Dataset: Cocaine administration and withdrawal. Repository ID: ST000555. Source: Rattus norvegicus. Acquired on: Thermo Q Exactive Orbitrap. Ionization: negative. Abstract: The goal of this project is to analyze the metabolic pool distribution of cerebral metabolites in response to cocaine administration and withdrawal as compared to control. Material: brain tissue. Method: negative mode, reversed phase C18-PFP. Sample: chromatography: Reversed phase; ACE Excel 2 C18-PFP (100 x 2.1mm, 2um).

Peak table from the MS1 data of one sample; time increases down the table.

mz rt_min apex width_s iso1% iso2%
356.2 4.96 7.6e3 6 - -
339.3 4.97 2.1e4 2 - -
399.2 4.97 1.3e4 2 - -
184.1 4.97 1.2e4 62 - -
847.5 4.97 1.0e4 2 - -
207.1 4.97 1.0e4 3 - -
457.3 4.97 8.2e3 3 - -
956.8 4.97 7.9e3 2 - -
890.1 4.97 6.2e3 3 - -
504.4 4.97 5.9e3 3 - -
484.5 4.97 5.9e3 8 - -
449.2 4.98 1.9e4 3 - -
400.3 4.98 1.3e4 2 - -
450.2 4.98 1.0e4 3 - -
344.2 4.98 9.9e3 4 - -
382.2 4.98 9.9e3 3 - -
380.2 4.98 8.8e3 3 - -
950.6 4.98 7.5e3 4 - -
451.3 4.98 7.0e3 3 - -
765.5 4.98 6.6e3 2 - -
454.4 4.98 6.0e3 4 - -
203.1 4.98 5.7e3 3 - -
475.4 4.98 1.7e4 2 - -
277.2 4.98 1.5e4 2 16 -
359.2 4.98 1.1e4 4 - -
356.6 4.98 1.1e4 3 - -
603.1 4.98 1.0e4 5 - -
625.3 4.98 7.7e3 2 - -
914.4 4.98 6.0e3 3 - -
497.3 4.99 3.7e4 3 42 27
195.2 4.99 2.8e4 2 - -
519.3 4.99 2.0e4 3 44 28
325.3 4.99 1.5e4 3 - -
440.6 4.99 7.7e3 3 - -
536.4 4.99 7.5e3 2 - -
583.3 4.99 7.2e3 6 - -
558.6 4.99 6.2e3 3 - -
584.4 4.99 6.2e3 4 - -
248.9 4.99 6.1e3 3 - -
248.2 5.00 2.2e4 3 - -
464.4 5.00 1.9e4 2 45 -
500.4 5.00 6.7e3 6 - -
289.1 5.00 6.4e3 3 - -
786.8 5.00 6.2e3 4 - -
863.2 5.00 5.9e3 4 - -
830.6 5.00 5.7e3 5 - -
343.3 5.01 2.0e4 3 - -
309.3 5.01 1.2e4 7 - -
575.2 5.01 1.1e4 3 34 -
556.6 5.01 1.0e4 2 - -
538.6 5.01 6.3e3 6 - -
558.3 5.01 5.6e3 8 - -
292.1 5.01 3.1e4 2 - -
539.1 5.01 2.8e4 1 24 -
453.2 5.01 2.3e4 2 - -
921.1 5.01 2.1e4 1 59 -
429.2 5.01 2.0e4 2 45 -
513.1 5.01 2.0e4 2 - -
596.7 5.01 1.8e4 2 - -
859.5 5.01 1.8e4 2 - -
505.2 5.01 1.3e4 2 - -
553.0 5.01 1.2e4 2 - -
445.3 5.01 1.2e4 3 - -
574.5 5.01 1.0e4 3 - -
903.2 5.01 1.0e4 2 - -
991.1 5.01 1.0e4 3 - -
355.2 5.01 9.7e3 4 - -
699.5 5.01 8.9e3 4 - -
700.4 5.01 8.5e3 3 - -
473.2 5.01 7.0e3 4 49 -
937.6 5.01 6.7e3 3 88 -
926.7 5.01 6.6e3 4 - -
570.8 5.01 6.3e3 4 - -
611.3 5.01 5.9e3 5 - -
447.3 5.02 3.5e4 2 34 -
257.2 5.02 3.5e4 2 20 -
943.5 5.02 3.3e4 2 59 -
313.3 5.02 1.9e4 5 33 -
619.0 5.02 1.3e4 4 - -
629.4 5.02 7.9e3 4 - -
512.4 5.02 7.5e3 9 - -
383.3 5.02 7.4e3 4 - -
855.2 5.02 6.2e3 9 - -
527.2 5.02 5.9e3 3 - -
285.1 5.03 3.5e4 2 16 -
299.0 5.03 3.1e4 2 - -
211.2 5.03 2.5e4 3 - -
271.3 5.03 2.5e4 2 - -
215.1 5.03 2.1e4 2 - -
298.4 5.03 1.1e4 2 - -
834.3 5.03 9.6e3 4 - -
533.1 5.03 9.2e3 2 - -
886.9 5.03 7.6e3 3 - -
858.2 5.03 6.6e3 5 - -
636.7 5.03 6.2e3 7 - -
529.4 5.03 6.0e3 7 - -
449.2 5.03 2.7e4 3 37 -
235.2 5.03 2.3e4 4 - -
341.2 5.03 2.3e4 2 29 -
228.4 5.03 1.5e4 2 - -
340.4 5.03 9.1e3 3 - -
151.1 5.03 6.1e3 8 - -
607.5 5.04 2.4e4 3 - -
392.9 5.04 1.4e4 4 34 -
312.4 5.04 7.7e3 3 - -
326.4 5.04 7.3e3 3 - -
353.3 5.04 7.2e3 5 - -
511.2 5.04 7.1e3 4 - -
606.9 5.04 6.6e3 3 - -
967.8 5.04 6.2e3 10 - -
392.6 5.05 1.7e4 3 - -
417.2 5.05 1.3e4 2 - -
487.2 5.05 8.6e3 6 - -
787.2 5.05 7.4e3 6 - -
442.3 5.05 6.2e3 9 - -
386.4 5.06 9.8e3 2 - -
888.9 5.06 8.7e3 4 - -
294.3 5.06 8.5e3 4 - -
356.5 5.06 7.9e3 6 - -
274.0 5.06 7.7e3 3 - -
441.3 5.06 7.1e3 4 - -
349.2 5.06 7.0e3 2 - -
822.4 5.06 6.0e3 3 - -
934.2 5.06 1.2e4 2 56 -
206.3 5.06 1.2e4 3 - -
396.2 5.06 9.4e3 2 - -
458.3 5.06 8.6e3 3 - -
920.2 5.06 7.2e3 5 - -
368.3 5.06 6.8e3 8 - -
992.4 5.06 5.9e3 4 - -
354.3 5.06 5.7e3 10 - -
604.6 5.06 5.6e3 5 - -
194.1 5.07 3.5e4 2 - -
291.2 5.07 1.8e4 3 - -
940.5 5.07 1.1e4 5 - -
833.6 5.07 1.0e4 1 - -
459.4 5.07 8.1e3 4 - -
351.2 5.07 7.9e3 3 - -
418.3 5.07 7.6e3 8 - -
857.5 5.07 7.5e3 4 - -
480.4 5.07 6.6e3 10 - -
378.3 5.07 5.8e3 9 - -
619.4 5.07 5.8e3 5 - -
185.1 5.08 2.5e4 2 16 -
966.4 5.08 2.5e4 2 - -
862.0 5.08 2.1e4 5 - -
318.3 5.08 1.8e4 2 - -
361.1 5.08 1.7e4 2 - -
101.0 5.08 1.6e4 89 - -
466.4 5.08 1.1e4 2 - -
385.3 5.08 1.1e4 4 - -
334.6 5.08 1.1e4 8 - -
488.6 5.08 7.1e3 3 - -
462.4 5.08 6.6e3 7 - -
679.1 5.08 6.5e3 5 - -
303.3 5.08 6.2e3 16 - -
494.4 5.08 5.6e3 3 - -
902.3 5.09 9.7e3 1 - -
478.5 5.09 6.7e3 4 - -
631.3 5.09 6.3e3 3 - -
806.3 5.09 5.8e3 8 - -
209.2 5.09 1.9e4 2 - -
517.3 5.09 1.6e4 2 - -
479.4 5.09 1.4e4 3 - -
831.9 5.09 1.1e4 5 - -
93.0 5.09 9.8e3 16 - -
518.2 5.09 9.2e3 3 - -
440.4 5.09 5.6e3 6 - -
228.9 5.10 1.7e4 5 - -
263.2 5.10 1.5e4 4 - -
412.3 5.10 1.1e4 2 - -
960.0 5.10 9.2e3 2 - -
727.5 5.10 8.8e3 3 - -
633.3 5.10 6.2e3 5 - -
367.3 5.10 5.8e3 5 - -
931.3 5.11 1.6e4 3 - -
382.4 5.11 1.1e4 2 - -
430.3 5.11 1.0e4 4 - -
979.7 5.11 8.4e3 3 - -
315.2 5.11 3.6e4 3 - -
336.6 5.11 1.4e4 2 - -
421.2 5.11 8.2e3 6 - -
952.9 5.11 7.5e3 3 - -
420.3 5.11 7.2e3 5 - -
610.8 5.11 6.6e3 8 - -
974.2 5.11 6.5e3 3 - -
702.7 5.11 6.0e3 4 - -
296.3 5.12 3.2e4 4 - -
679.4 5.12 2.8e4 3 26 -
301.0 5.12 2.6e4 2 25 -
463.2 5.12 2.2e4 2 40 -
932.1 5.12 2.0e4 4 - -
233.2 5.12 1.5e4 2 - -
432.3 5.12 9.9e3 2 - -
884.4 5.12 9.6e3 4 - -
410.2 5.12 8.8e3 4 - -
830.6 5.12 8.5e3 2 - -
978.2 5.12 8.5e3 4 - -
782.6 5.12 7.5e3 4 - -
609.5 5.12 7.0e3 3 - -
444.4 5.12 6.6e3 5 - -
286.5 5.12 6.1e3 5 - -
999.4 5.12 5.9e3 5 - -
329.3 5.13 2.8e4 2 - -
764.8 5.13 1.1e4 3 - -
703.2 5.13 9.2e3 2 - -
828.6 5.13 6.9e3 3 - -
917.8 5.13 6.5e3 4 - -
903.4 5.13 6.5e3 5 - -
725.4 5.13 6.1e3 3 - -
337.3 5.13 2.7e4 2 - -
887.9 5.13 2.5e4 4 - -
498.4 5.13 1.7e4 3 - -
479.3 5.13 1.5e4 2 - -
229.2 5.13 1.3e4 5 - -
492.9 5.13 1.3e4 2 - -
499.4 5.13 9.4e3 5 - -
975.2 5.13 8.3e3 2 - -
762.4 5.13 6.8e3 3 - -
477.0 5.13 6.7e3 3 - -
854.1 5.13 6.7e3 4 - -
911.5 5.13 6.6e3 4 - -
290.2 5.14 2.4e4 2 - -
740.8 5.14 1.9e4 2 - -
894.6 5.14 1.4e4 4 - -
785.1 5.14 1.1e4 3 57 -
419.3 5.14 7.1e3 2 - -
717.0 5.14 6.5e3 6 - -
513.4 5.14 6.1e3 3 - -
973.3 5.14 5.7e3 3 - -
975.7 5.14 5.7e3 2 - -
304.3 5.15 2.4e4 2 - -
448.4 5.15 2.3e4 2 - -
305.2 5.15 1.2e4 3 - -
416.3 5.15 1.1e4 4 - -
821.6 5.15 1.1e4 2 - -
408.4 5.15 8.4e3 2 - -
702.2 5.15 7.0e3 3 - -
664.9 5.15 6.1e3 2 - -
402.2 5.15 2.9e4 2 - -
445.5 5.15 2.2e4 3 - -
855.5 5.15 9.6e3 5 - -
934.7 5.15 9.4e3 3 - -
910.6 5.15 8.4e3 4 - -
481.2 5.15 6.9e3 10 - -
434.4 5.15 6.7e3 2 - -
783.2 5.15 6.7e3 3 - -
511.3 5.15 5.9e3 3 - -
501.3 5.15 5.6e3 3 - -
833.8 5.16 2.2e4 4 - -
415.2 5.16 1.7e4 5 - -
979.9 5.16 1.3e4 3 - -
431.3 5.16 1.2e4 5 - -
930.8 5.16 1.1e4 3 - -
370.5 5.16 1.1e4 2 - -
607.2 5.16 1.0e4 2 - -
460.3 5.16 9.9e3 4 - -
475.3 5.16 8.9e3 5 50 -
673.6 5.16 6.2e3 6 - -
690.6 5.16 6.1e3 5 - -
293.9 5.17 3.8e4 2 - -
470.5 5.17 3.7e4 2 30 -
914.1 5.17 2.9e4 2 - -
951.8 5.17 2.6e4 4 - -
965.2 5.17 1.3e4 4 - -
414.3 5.17 1.0e4 5 - -
918.9 5.17 9.8e3 2 - -
506.3 5.17 9.7e3 2 - -
807.2 5.17 9.3e3 2 - -
632.6 5.17 7.9e3 7 - -
422.6 5.17 7.1e3 3 - -
883.0 5.17 7.0e3 3 - -
564.3 5.17 7.0e3 3 - -
492.3 5.17 5.8e3 2 - -
619.7 5.17 5.8e3 5 - -
292.4 5.17 1.5e4 3 - -
203.2 5.17 7.7e3 3 - -
363.2 5.17 7.5e3 3 - -
673.0 5.17 6.8e3 3 - -
904.7 5.17 6.5e3 6 - -
508.9 5.17 5.6e3 5 - -
263.2 5.18 2.4e4 2 - -
705.2 5.18 2.3e4 2 21 -
954.2 5.18 2.2e4 7 67 -
384.4 5.18 1.7e4 2 - -
235.3 5.18 1.4e4 3 26 -
870.4 5.18 1.3e4 6 - -
782.2 5.18 1.1e4 2 - -
766.6 5.18 9.4e3 3 - -
264.3 5.18 9.2e3 5 - -
377.2 5.18 9.1e3 3 - -
289.2 5.18 8.5e3 2 - -
426.2 5.18 8.2e3 3 - -
557.2 5.18 7.5e3 3 - -
908.1 5.18 6.6e3 5 - -
743.4 5.18 6.2e3 4 - -
291.3 5.19 1.8e4 2 - -
428.3 5.19 1.7e4 3 - -
343.3 5.19 1.6e4 5 - -
417.3 5.19 1.4e4 4 - -
726.7 5.19 1.3e4 4 - -
385.2 5.19 1.2e4 3 - -
882.4 5.19 1.0e4 4 - -
262.2 5.19 1.0e4 3 - -
910.2 5.19 9.3e3 3 - -
440.4 5.19 7.8e3 3 - -
491.3 5.19 6.5e3 4 - -
837.6 5.19 6.0e3 3 - -
953.8 5.19 2.4e4 3 61 -
885.4 5.19 2.1e4 3 - -
370.3 5.19 1.6e4 1 - -
869.4 5.19 1.4e4 5 - -
748.8 5.19 1.2e4 2 - -
371.2 5.19 1.1e4 3 - -
914.9 5.19 1.0e4 5 - -
427.3 5.19 1.0e4 3 - -
395.4 5.19 8.0e3 4 - -
894.2 5.19 7.4e3 2 - -
490.3 5.19 6.3e3 3 - -
994.7 5.19 6.3e3 2 - -
453.3 5.19 5.9e3 8 - -
387.1 5.20 2.5e4 2 - -
957.2 5.20 2.3e4 6 - -
907.1 5.20 1.4e4 3 - -
964.6 5.20 1.1e4 5 - -
918.1 5.20 1.0e4 4 - -
353.4 5.20 9.1e3 2 - -
187.1 5.20 7.0e3 4 - -
539.3 5.20 7.0e3 6 - -
195.2 5.20 6.6e3 4 - -
485.4 5.20 6.2e3 3 - -
105.0 5.20 6.0e3 2 - -
832.4 5.21 3.6e4 5 - -
277.3 5.21 3.0e4 2 - -
339.4 5.21 2.4e4 9 - -
461.4 5.21 2.4e4 2 - -
913.0 5.21 1.7e4 2 - -
902.2 5.21 1.5e4 3 - -
541.4 5.21 1.4e4 2 - -
311.1 5.21 1.4e4 3 - -
878.3 5.21 1.4e4 4 - -
953.4 5.21 1.4e4 5 - -
856.4 5.21 1.1e4 5 - -
410.4 5.21 8.8e3 8 - -
219.2 5.21 8.8e3 3 - -
565.3 5.21 8.1e3 4 - -
940.2 5.21 7.2e3 4 - -
530.4 5.21 6.6e3 2 40 -
536.9 5.21 5.7e3 4 - -
403.2 5.21 2.9e4 2 - -
243.2 5.21 1.8e4 2 21 -
831.7 5.21 1.7e4 3 - -
429.3 5.21 1.1e4 9 - -
942.6 5.21 9.9e3 3 - -
820.5 5.21 8.8e3 2 - -
960.6 5.21 8.6e3 3 - -
962.0 5.21 7.8e3 1 - -
898.9 5.21 7.1e3 3 - -
990.2 5.21 6.6e3 2 - -
116.1 5.21 5.7e3 3 - -
306.3 5.22 2.6e4 2 - -
307.3 5.22 2.4e4 2 - -
381.0 5.22 2.0e4 4 - -
373.2 5.22 1.8e4 2 - -
358.2 5.22 1.5e4 5 - -
450.9 5.22 1.5e4 2 - -
464.4 5.22 1.2e4 4 - -
915.9 5.22 1.2e4 4 - -
452.0 5.22 1.1e4 2 - -
392.9 5.22 9.0e3 5 - -
706.6 5.22 7.2e3 4 - -
348.4 5.22 6.3e3 6 - -
581.2 5.22 5.8e3 5 - -
483.3 5.22 5.8e3 9 - -
663.0 5.23 2.8e4 2 - -
886.3 5.23 2.6e4 4 - -
357.2 5.23 2.3e4 3 - -
957.5 5.23 2.2e4 3 - -
435.3 5.23 1.6e4 3 - -
685.5 5.23 1.4e4 3 - -
972.5 5.23 1.3e4 6 - -
945.6 5.23 9.0e3 6 - -
841.7 5.23 8.4e3 6 - -
537.5 5.23 8.2e3 7 - -
828.2 5.23 7.5e3 2 - -
935.2 5.23 7.1e3 6 - -
193.1 5.23 7.1e3 5 - -
827.5 5.23 1.7e4 4 - -
401.1 5.23 1.7e4 3 - -
970.8 5.23 1.6e4 2 - -
368.3 5.23 1.6e4 3 - -
782.6 5.23 1.6e4 3 - -
516.4 5.23 1.6e4 2 - -
941.9 5.23 1.6e4 2 - -
909.0 5.23 1.5e4 3 - -
371.5 5.23 1.4e4 3 - -
805.9 5.23 1.2e4 4 - -
897.0 5.23 1.1e4 3 - -
388.2 5.23 1.0e4 8 - -
436.2 5.23 1.0e4 4 - -
